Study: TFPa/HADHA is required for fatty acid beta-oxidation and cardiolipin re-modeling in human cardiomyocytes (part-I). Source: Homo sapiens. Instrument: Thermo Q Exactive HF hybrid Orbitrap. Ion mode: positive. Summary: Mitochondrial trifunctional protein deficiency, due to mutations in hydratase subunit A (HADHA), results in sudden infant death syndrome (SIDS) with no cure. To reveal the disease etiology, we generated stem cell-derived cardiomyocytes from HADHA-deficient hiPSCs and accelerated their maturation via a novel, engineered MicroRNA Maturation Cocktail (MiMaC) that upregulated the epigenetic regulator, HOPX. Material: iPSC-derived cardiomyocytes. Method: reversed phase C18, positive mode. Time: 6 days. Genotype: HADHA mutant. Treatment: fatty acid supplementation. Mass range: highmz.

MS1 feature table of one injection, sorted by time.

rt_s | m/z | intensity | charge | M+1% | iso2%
334 | 1531.616 | 9.9e4 | - | - | -
335 | 1912.377 | 1.4e5 | 1 | 87 | 101
335 | 1901.377 | 1.2e5 | 2 | 118 | -
335 | 1542.606 | 1.2e5 | - | - | -
335 | 1923.895 | 1.1e5 | 1 | 85 | -
335 | 1286.829 | 1.1e5 | - | - | -
335 | 1890.372 | 1.1e5 | 1 | 104 | -
335 | 1959.876 | 9.0e4 | - | - | -
335 | 1878.851 | 8.8e4 | - | - | -
335 | 1517.590 | 8.4e4 | - | - | -
335 | 1880.350 | 8.3e4 | 1 | 152 | -
335 | 1553.600 | 7.9e4 | - | - | -
335 | 1530.588 | 7.1e4 | - | - | -
335 | 1873.866 | 5.9e4 | 1 | 94 | -
335 | 1509.583 | 5.7e4 | - | - | -
335 | 1881.857 | 1.8e5 | 1 | 87 | -
335 | 1892.856 | 1.7e5 | 1 | 89 | -
335 | 1533.591 | 1.4e5 | - | - | -
335 | 1926.375 | 1.3e5 | 2 | 152 | -
335 | 1555.594 | 1.3e5 | - | - | -
335 | 1659.138 | 1.0e5 | 1 | 109 | -
335 | 1567.598 | 9.8e4 | - | - | -
336 | 1916.865 | 1.8e5 | 2 | 171 | -
336 | 1904.377 | 1.8e5 | 1 | 111 | -
336 | 1951.378 | 1.5e5 | 1 | 119 | -
336 | 1902.871 | 1.2e5 | 1 | 136 | -
336 | 1947.856 | 1.1e5 | 1 | 129 | -
336 | 1885.361 | 9.8e4 | - | - | -
336 | 1887.368 | 9.6e4 | - | - | -
336 | 1545.098 | 4.1e5 | - | - | -
336 | 1918.363 | 3.5e5 | 2 | 168 | -
336 | 1923.363 | 2.8e5 | 1 | 59 | -
336 | 1894.362 | 2.5e5 | 1 | 85 | -
336 | 1941.373 | 2.4e5 | 2 | 134 | -
336 | 1923.865 | 2.0e5 | - | - | -
336 | 1443.040 | 1.8e5 | - | - | -
336 | 1951.878 | 1.6e5 | 1 | 103 | -
336 | 1938.861 | 1.5e5 | 2 | 124 | -
336 | 1574.040 | 1.5e5 | 1 | 109 | -
336 | 1536.594 | 1.2e5 | - | - | -
336 | 1899.868 | 1.1e5 | 2 | 158 | -
336 | 1964.382 | 1.1e5 | 1 | 72 | -
336 | 1551.579 | 1.0e5 | - | - | -
337 | 1558.581 | 3.0e5 | 1 | 49 | 38
337 | 1939.864 | 2.8e5 | 1 | 88 | -
337 | 1536.394 | 2.6e5 | 1 | 87 | -
337 | 1935.856 | 1.3e5 | - | - | -
337 | 1912.869 | 1.2e5 | - | - | -
337 | 1593.150 | 4.8e4 | - | - | -
337 | 1546.585 | 2.3e5 | 1 | 115 | -
338 | 1944.878 | 3.6e5 | 1 | 72 | 39
338 | 1630.182 | 3.6e5 | 1 | 84 | 48
338 | 1944.374 | 3.5e5 | 1 | 74 | 48
338 | 1512.323 | 3.0e5 | 1 | 93 | 43
338 | 1917.862 | 2.6e5 | - | - | -
338 | 1911.367 | 2.2e5 | - | - | -
338 | 1922.871 | 2.1e5 | - | - | -
338 | 1915.863 | 1.8e5 | 2 | 118 | -
338 | 1898.861 | 1.8e5 | - | - | -
338 | 1899.375 | 1.5e5 | - | - | -
338 | 1925.380 | 1.5e5 | - | - | -
338 | 1904.865 | 1.5e5 | 2 | 133 | -
338 | 1884.368 | 1.4e5 | - | - | -
338 | 1543.576 | 1.1e5 | - | - | -
338 | 1571.591 | 1.1e5 | - | - | -
338 | 1554.576 | 9.3e4 | - | - | -
338 | 1614.161 | 9.0e4 | - | - | -
338 | 1458.081 | 4.8e4 | - | - | -
338 | 1955.367 | 2.2e5 | 1 | 92 | 59
338 | 1535.597 | 2.0e5 | - | - | -
338 | 1963.365 | 9.2e4 | - | - | -
339 | 1556.585 | 1.0e5 | 1 | 118 | -
339 | 1607.085 | 9.1e4 | - | - | -
339 | 1967.362 | 9.0e4 | 2 | 156 | -
339 | 1547.089 | 3.2e5 | 1 | 76 | 52
339 | 1493.158 | 2.9e5 | - | - | -
339 | 1661.158 | 2.6e5 | 1 | 125 | 59
339 | 1591.179 | 1.7e5 | - | - | -
339 | 1911.862 | 1.7e5 | - | - | -
339 | 1548.595 | 1.4e5 | 2 | 121 | -
339 | 1523.599 | 1.3e5 | - | - | -
339 | 1969.373 | 1.2e5 | 1 | 56 | -
339 | 1947.396 | 1.2e5 | 1 | 71 | -
339 | 1636.144 | 1.0e5 | 1 | 102 | -
339 | 1966.869 | 9.9e4 | 1 | 142 | -
339 | 1712.175 | 8.9e4 | - | - | -
339 | 1885.367 | 8.1e4 | - | - | -
339 | 1561.597 | 8.0e4 | - | - | -
339 | 1420.042 | 7.6e4 | - | - | -
339 | 1488.335 | 6.7e4 | - | - | -
339 | 1887.870 | 6.4e4 | - | - | -
339 | 1538.597 | 6.2e4 | - | - | -
340 | 1573.101 | 1.1e5 | - | - | -
340 | 1947.892 | 1.0e5 | - | - | -
340 | 1707.142 | 8.5e4 | 1 | 115 | -
340 | 1969.891 | 7.9e4 | - | - | -
340 | 1683.141 | 7.5e4 | 1 | 93 | -
340 | 1964.369 | 6.3e4 | - | - | -
340 | 1992.873 | 6.2e4 | - | - | -
340 | 1583.592 | 5.6e4 | - | - | -
340 | 1628.958 | 4.0e4 | - | - | -
340 | 1961.887 | 8.4e4 | - | - | -
340 | 1510.606 | 6.6e4 | - | - | -
340 | 1979.364 | 4.9e4 | - | - | -
341 | 1603.155 | 2.8e5 | - | - | -
341 | 1571.105 | 1.1e5 | - | - | -
341 | 1968.383 | 1.1e5 | - | - | -
341 | 1629.170 | 1.0e5 | - | - | -
341 | 1307.794 | 7.8e4 | - | - | -
341 | 1557.620 | 7.5e4 | - | - | -
341 | 1674.235 | 6.1e4 | 1 | 104 | -
341 | 1512.609 | 4.2e4 | - | - | -
341 | 1923.388 | 1.0e5 | - | - | -
341 | 1600.114 | 8.7e4 | 1 | 116 | -
341 | 1669.158 | 6.7e4 | - | - | -
341 | 1898.391 | 5.9e4 | - | - | -
341 | 1577.625 | 5.6e4 | - | - | -
342 | 1936.396 | 9.3e4 | 2 | 137 | -
342 | 1563.627 | 6.7e4 | 1 | 141 | -
342 | 1529.625 | 5.8e4 | - | - | -
342 | 1518.099 | 4.0e5 | - | - | -
342 | 1245.819 | 3.3e5 | 1 | 72 | -
342 | 1646.210 | 1.3e5 | 1 | 108 | 108
342 | 1593.122 | 9.9e4 | - | - | -
342 | 1981.357 | 9.9e4 | 1 | 102 | 85
342 | 1923.894 | 9.5e4 | 1 | 121 | -
342 | 1940.407 | 9.4e4 | 1 | 110 | -
342 | 1914.397 | 8.8e4 | - | - | -
342 | 1469.106 | 8.0e4 | - | - | -
342 | 1896.399 | 7.5e4 | - | - | -
342 | 1445.077 | 7.4e4 | - | - | -
342 | 1938.903 | 7.4e4 | 1 | 95 | -
342 | 1959.421 | 7.3e4 | - | - | -
342 | 1551.620 | 7.1e4 | 1 | 146 | -
342 | 1900.886 | 6.8e4 | - | - | -
342 | 1890.380 | 6.8e4 | - | - | -
342 | 1956.907 | 6.7e4 | - | - | -
342 | 1946.909 | 6.5e4 | - | - | -
342 | 1518.604 | 6.2e4 | 1 | 126 | -
342 | 1444.078 | 5.0e4 | - | - | -
343 | 1259.796 | 3.8e5 | 1 | 70 | 28
343 | 1551.156 | 1.7e5 | - | - | -
343 | 1219.803 | 1.7e5 | 1 | 71 | 33
343 | 1289.086 | 1.2e5 | 1 | 65 | -
343 | 1938.404 | 1.2e5 | - | - | -
343 | 1492.080 | 1.1e5 | 1 | 145 | -
343 | 1933.903 | 9.5e4 | - | - | -
343 | 1543.616 | 9.0e4 | 1 | 87 | -
343 | 1914.895 | 8.8e4 | 1 | 118 | -
343 | 1906.397 | 8.7e4 | - | - | -
343 | 1935.898 | 8.1e4 | 1 | 156 | -
343 | 1949.900 | 8.1e4 | - | - | -
343 | 1568.619 | 7.5e4 | - | - | -
343 | 1531.606 | 7.1e4 | - | - | -
343 | 1556.614 | 6.4e4 | - | - | -
343 | 1912.395 | 6.3e4 | - | - | -
343 | 1578.632 | 6.1e4 | - | - | -
343 | 1700.258 | 5.7e4 | 1 | 114 | -
343 | 1884.886 | 5.0e4 | - | - | -
343 | 1574.203 | 4.0e5 | - | - | -
343 | 1989.362 | 3.3e5 | 1 | 102 | 80
343 | 1632.232 | 3.0e5 | 1 | 90 | 91
343 | 1544.207 | 2.8e5 | 1 | 66 | -
343 | 1944.902 | 9.2e4 | - | - | -
343 | 1886.382 | 8.3e4 | - | - | -
343 | 1904.889 | 8.3e4 | 1 | 102 | -
343 | 1902.384 | 7.9e4 | 1 | 89 | -
343 | 1950.423 | 7.4e4 | - | - | -
343 | 1890.883 | 6.6e4 | 1 | 103 | -
344 | 1963.359 | 1.5e5 | 1 | 80 | 50
344 | 1918.900 | 1.2e5 | - | - | -
344 | 1925.406 | 1.1e5 | 1 | 72 | -
344 | 1910.888 | 1.1e5 | 1 | 57 | -
344 | 1926.897 | 9.2e4 | - | - | -
344 | 1677.178 | 9.0e4 | - | - | -
344 | 1928.404 | 8.0e4 | 1 | 160 | -
344 | 1540.624 | 8.0e4 | 1 | 86 | -
344 | 1509.192 | 6.9e4 | - | - | -
344 | 1592.105 | 6.7e4 | - | - | -
344 | 1951.921 | 6.6e4 | 1 | 100 | -
344 | 1549.623 | 6.3e4 | - | - | -
344 | 1263.070 | 5.7e4 | - | - | -
344 | 1874.879 | 5.4e4 | 1 | 104 | -
344 | 1560.620 | 5.2e4 | - | - | -
345 | 1615.197 | 9.9e4 | - | - | -
345 | 1551.092 | 9.3e4 | - | - | -
345 | 1262.809 | 3.8e4 | - | - | -
345 | 1507.620 | 3.7e4 | - | - | -
345 | 1654.199 | 3.0e5 | 1 | 105 | 65
345 | 1501.074 | 2.7e5 | - | - | -
345 | 1608.122 | 1.0e5 | 1 | 108 | -
345 | 1475.061 | 9.2e4 | - | - | -
345 | 1948.891 | 8.6e4 | - | - | -
345 | 1953.895 | 8.4e4 | - | - | -
345 | 1964.900 | 8.3e4 | - | - | -
345 | 1944.392 | 8.1e4 | - | - | -
345 | 1937.908 | 8.0e4 | - | - | -
345 | 1951.398 | 7.3e4 | - | - | -
345 | 1945.920 | 7.3e4 | - | - | -
345 | 1970.903 | 5.8e4 | - | - | -
346 | 1632.129 | 1.7e5 | 1 | 83 | 87
346 | 1658.139 | 6.5e4 | - | - | -
346 | 1984.399 | 5.7e4 | 1 | 64 | -
347 | 1587.238 | 2.5e5 | - | - | -
347 | 1706.156 | 1.5e5 | 1 | 97 | 54
347 | 1954.385 | 9.2e4 | 1 | 85 | -
347 | 1569.609 | 7.4e4 | - | - | -
347 | 1977.897 | 7.4e4 | 1 | 95 | 96
347 | 1972.386 | 7.2e4 | 1 | 93 | 76
347 | 1992.394 | 7.0e4 | 1 | 101 | 83
347 | 1567.621 | 6.4e4 | - | - | -
347 | 1576.100 | 6.1e4 | - | - | -
347 | 1532.622 | 6.1e4 | - | - | -
347 | 1728.138 | 5.6e4 | 1 | 117 | -
347 | 1987.398 | 5.5e4 | 1 | 90 | -
347 | 1983.904 | 5.5e4 | - | - | -
347 | 1559.595 | 5.2e4 | - | - | -
347 | 1616.614 | 4.7e4 | - | - | -
347 | 1609.626 | 4.7e4 | - | - | -
347 | 1502.168 | 1.9e5 | - | - | -
347 | 1638.094 | 1.4e5 | 1 | 113 | 94
347 | 1680.218 | 9.5e4 | 1 | 124 | 53
347 | 1947.891 | 8.9e4 | - | - | -
347 | 1402.058 | 8.4e4 | 1 | 92 | -
347 | 1571.607 | 7.6e4 | - | - | -
347 | 1970.402 | 7.1e4 | - | - | -
347 | 1971.902 | 7.0e4 | - | - | -
347 | 1959.393 | 6.5e4 | - | - | -
347 | 1578.607 | 6.5e4 | 2 | 148 | -
347 | 1973.890 | 6.4e4 | 1 | 117 | -
347 | 1967.398 | 6.1e4 | 2 | 147 | -
347 | 1965.898 | 6.0e4 | 1 | 122 | -
347 | 1928.381 | 6.0e4 | - | - | -
347 | 1566.638 | 5.8e4 | - | - | -
347 | 1987.892 | 5.1e4 | 1 | 162 | -
347 | 1601.629 | 4.2e4 | - | - | -
348 | 1676.261 | 3.7e5 | 1 | 124 | 57
348 | 1616.205 | 3.4e5 | 1 | 86 | 37
348 | 1422.126 | 3.1e5 | 1 | 85 | 41
348 | 1552.092 | 2.9e5 | 1 | 113 | 60
348 | 1556.137 | 2.6e5 | - | - | -
348 | 1488.139 | 2.5e5 | 1 | 75 | -
348 | 1642.135 | 1.8e5 | 1 | 94 | 49
348 | 1527.181 | 1.4e5 | - | - | -
348 | 1578.119 | 9.2e4 | 1 | 105 | 102
348 | 1949.397 | 8.9e4 | 1 | 61 | -
348 | 1943.382 | 8.6e4 | - | - | -
348 | 1574.085 | 8.1e4 | - | - | -
348 | 1952.884 | 8.1e4 | - | - | -
348 | 1584.616 | 7.6e4 | 1 | 71 | -
348 | 1582.612 | 7.2e4 | - | - | -
348 | 1933.402 | 6.8e4 | - | - | -
348 | 1978.395 | 6.8e4 | 1 | 127 | 107
348 | 1665.121 | 5.6e4 | - | - | -
348 | 1702.192 | 5.5e4 | - | - | -
348 | 1543.598 | 5.5e4 | - | - | -
348 | 1576.611 | 5.4e4 | - | - | -
348 | 1985.909 | 5.2e4 | - | - | -
348 | 1613.618 | 4.9e4 | - | - | -
348 | 1627.126 | 4.4e4 | - | - | -
348 | 1628.617 | 4.1e4 | - | - | -
348 | 1289.842 | 4.0e4 | - | - | -
348 | 1629.155 | 4.0e4 | - | - | -
348 | 1599.629 | 3.9e4 | - | - | -
348 | 1956.893 | 8.2e4 | 1 | 93 | 110
348 | 1924.390 | 6.6e4 | - | - | -
348 | 1964.408 | 6.4e4 | - | - | -
348 | 1962.896 | 6.2e4 | 1 | 114 | -
348 | 1552.603 | 5.0e4 | - | - | -
348 | 1592.613 | 4.9e4 | 1 | 103 | 68
348 | 1634.243 | 4.0e5 | 1 | 99 | 46
348 | 1575.198 | 2.5e5 | 1 | 49 | -
348 | 1540.077 | 9.9e4 | 1 | 119 | -
348 | 1383.850 | 9.5e4 | 1 | 87 | 44
348 | 1550.087 | 8.5e4 | - | - | -
348 | 1444.106 | 7.2e4 | - | - | -
348 | 1939.889 | 6.8e4 | - | - | -
348 | 1595.607 | 6.3e4 | 1 | 117 | -
348 | 1921.872 | 5.9e4 | - | - | -
348 | 1307.814 | 5.8e4 | 1 | 89 | -
348 | 1467.085 | 5.7e4 | - | - | -
348 | 1581.105 | 5.7e4 | - | - | -
348 | 1937.879 | 5.2e4 | - | - | -
348 | 1589.610 | 4.9e4 | - | - | -
348 | 1983.408 | 4.6e4 | - | - | -
349 | 1568.229 | 2.7e5 | 1 | 99 | -
349 | 1320.117 | 2.4e5 | 1 | 85 | 39
349 | 1450.056 | 2.1e5 | 1 | 95 | -
349 | 1386.126 | 1.1e5 | - | - | -
349 | 1304.088 | 9.1e4 | 1 | 76 | -
349 | 1326.069 | 9.1e4 | 1 | 94 | 54
349 | 1638.209 | 8.7e4 | 1 | 77 | -
349 | 1557.197 | 8.6e4 | - | - | -
349 | 1546.598 | 7.1e4 | 1 | 73 | 67
349 | 1352.047 | 6.7e4 | 1 | 89 | -
349 | 1664.115 | 6.5e4 | - | - | -
349 | 1575.093 | 6.3e4 | - | - | -
349 | 1972.882 | 6.2e4 | - | - | -
349 | 1940.376 | 5.7e4 | - | - | -
349 | 1333.830 | 5.5e4 | - | - | -
349 | 1986.902 | 5.1e4 | - | - | -
349 | 1661.087 | 4.1e4 | - | - | -
349 | 1388.129 | 4.0e4 | - | - | -
349 | 1412.143 | 2.0e5 | 1 | 77 | 44
349 | 1415.007 | 1.7e5 | 1 | 88 | -
349 | 1344.117 | 7.9e4 | 1 | 91 | -
349 | 1420.075 | 5.9e4 | 1 | 81 | -
349 | 1459.087 | 4.8e4 | - | - | -
349 | 1563.607 | 4.6e4 | - | - | -
349 | 1602.607 | 4.2e4 | - | - | -
350 | 1586.613 | 3.5e4 | - | - | -
350 | 1570.242 | 8.1e4 | - | - | -
350 | 1933.886 | 5.3e4 | - | - | -
350 | 1346.132 | 2.4e5 | 1 | 84 | 38
350 | 1325.903 | 1.9e5 | 1 | 95 | 50
350 | 1370.132 | 1.8e5 | 1 | 92 | 45
350 | 1470.117 | 1.5e5 | - | - | -
350 | 1370.959 | 1.3e5 | 1 | 104 | 52
350 | 1500.068 | 1.3e5 | - | - | -
350 | 1348.889 | 1.1e5 | - | - | -
350 | 1498.064 | 1.0e5 | - | - | -
350 | 1417.011 | 8.8e4 | 1 | 54 | -
350 | 1413.003 | 7.5e4 | 1 | 85 | -
350 | 1334.095 | 7.5e4 | 1 | 84 | -
350 | 1896.877 | 7.0e4 | - | - | -
350 | 1338.974 | 6.8e4 | 1 | 88 | -
350 | 1584.121 | 6.6e4 | - | - | -
350 | 1941.368 | 6.1e4 | - | - | -
350 | 1423.026 | 5.0e4 | - | - | -
350 | 1961.876 | 5.0e4 | - | - | -
350 | 1566.610 | 4.4e4 | - | - | -
351 | 1566.092 | 2.5e5 | 1 | 111 | -
351 | 1400.049 | 1.5e5 | 1 | 92 | -
351 | 1484.107 | 1.4e5 | - | - | -
351 | 1589.081 | 1.2e5 | - | - | -
351 | 1611.067 | 5.5e4 | - | - | -
351 | 1276.054 | 2.0e5 | 1 | 88 | -
351 | 1462.117 | 1.9e5 | 1 | 99 | -
351 | 1386.973 | 9.5e4 | 1 | 91 | -
351 | 1468.080 | 8.8e4 | 1 | 106 | -
351 | 1533.600 | 4.4e4 | - | - | -
351 | 1522.601 | 4.1e4 | - | - | -
351 | 1448.045 | 2.3e5 | 1 | 124 | -
351 | 1254.071 | 1.3e5 | 1 | 83 | -
351 | 1516.067 | 1.0e5 | 1 | 117 | -
351 | 1880.352 | 5.3e4 | - | - | -
352 | 1364.990 | 3.6e5 | 1 | 95 | 41
352 | 1446.091 | 2.8e5 | 1 | 83 | -
352 | 1345.833 | 2.1e5 | 1 | 73 | 26
352 | 1426.562 | 1.1e5 | - | - | -
352 | 1387.129 | 9.6e4 | - | - | -
352 | 1812.351 | 9.5e4 | 2 | 116 | -
352 | 1460.575 | 9.0e4 | - | - | -
352 | 1834.851 | 7.9e4 | 2 | 118 | -
352 | 1823.350 | 7.1e4 | 1 | 104 | -
352 | 1845.365 | 6.9e4 | 1 | 163 | -
352 | 1822.842 | 6.8e4 | 1 | 110 | -
352 | 1319.817 | 5.9e4 | - | - | -
352 | 1833.345 | 5.5e4 | 2 | 125 | -
352 | 1448.142 | 4.0e5 | 1 | 86 | 38
352 | 1451.574 | 2.0e5 | 1 | 64 | -
352 | 1802.340 | 1.5e5 | 2 | 138 | -
352 | 1792.351 | 1.5e5 | - | - | -
352 | 1824.849 | 1.4e5 | 1 | 106 | -
352 | 1485.581 | 1.4e5 | 1 | 63 | 51
352 | 1471.115 | 1.4e5 | - | - | -
352 | 1857.368 | 1.2e5 | 1 | 99 | 101
352 | 1381.080 | 1.1e5 | - | - | -
352 | 1846.853 | 1.0e5 | 2 | 113 | -
352 | 1864.371 | 9.4e4 | - | - | -
352 | 1857.861 | 8.7e4 | 2 | 136 | -
352 | 1790.844 | 8.4e4 | 1 | 173 | -
352 | 1532.610 | 7.4e4 | - | - | -
352 | 1473.572 | 6.6e4 | - | - | -
352 | 1492.595 | 6.4e4 | - | - | -
352 | 1805.854 | 4.4e4 | - | - | -
353 | 1442.095 | 2.4e5 | 1 | 94 | -
353 | 1434.101 | 2.2e5 | 1 | 71 | 63
353 | 1552.186 | 1.7e5 | - | - | -
353 | 1604.161 | 1.5e5 | 1 | 110 | -
353 | 1476.578 | 1.5e5 | 1 | 70 | -
353 | 1882.877 | 1.3e5 | 1 | 105 | -
353 | 1886.381 | 1.2e5 | 1 | 130 | -
353 | 1885.878 | 1.2e5 | 1 | 109 | -
353 | 1465.586 | 1.1e5 | 1 | 60 | -
353 | 1868.863 | 1.1e5 | 1 | 113 | -
353 | 1323.851 | 9.6e4 | 1 | 86 | -
353 | 1506.610 | 9.4e4 | 1 | 78 | -
353 | 1466.087 | 8.3e4 | - | - | -
353 | 1815.847 | 8.2e4 | 2 | 221 | -
353 | 1615.170 | 8.0e4 | - | - | -
353 | 1559.221 | 2.8e5 | - | - | -
353 | 1610.210 | 2.0e5 | - | - | -
353 | 1882.379 | 1.5e5 | 1 | 89 | -
353 | 1871.379 | 1.4e5 | 1 | 94 | 87
353 | 1676.259 | 1.4e5 | - | - | -
353 | 1499.593 | 6.6e4 | - | - | -
353 | 1926.375 | 6.5e4 | - | - | -
354 | 1521.115 | 2.1e5 | - | - | -
354 | 1875.366 | 1.8e5 | 1 | 90 | -
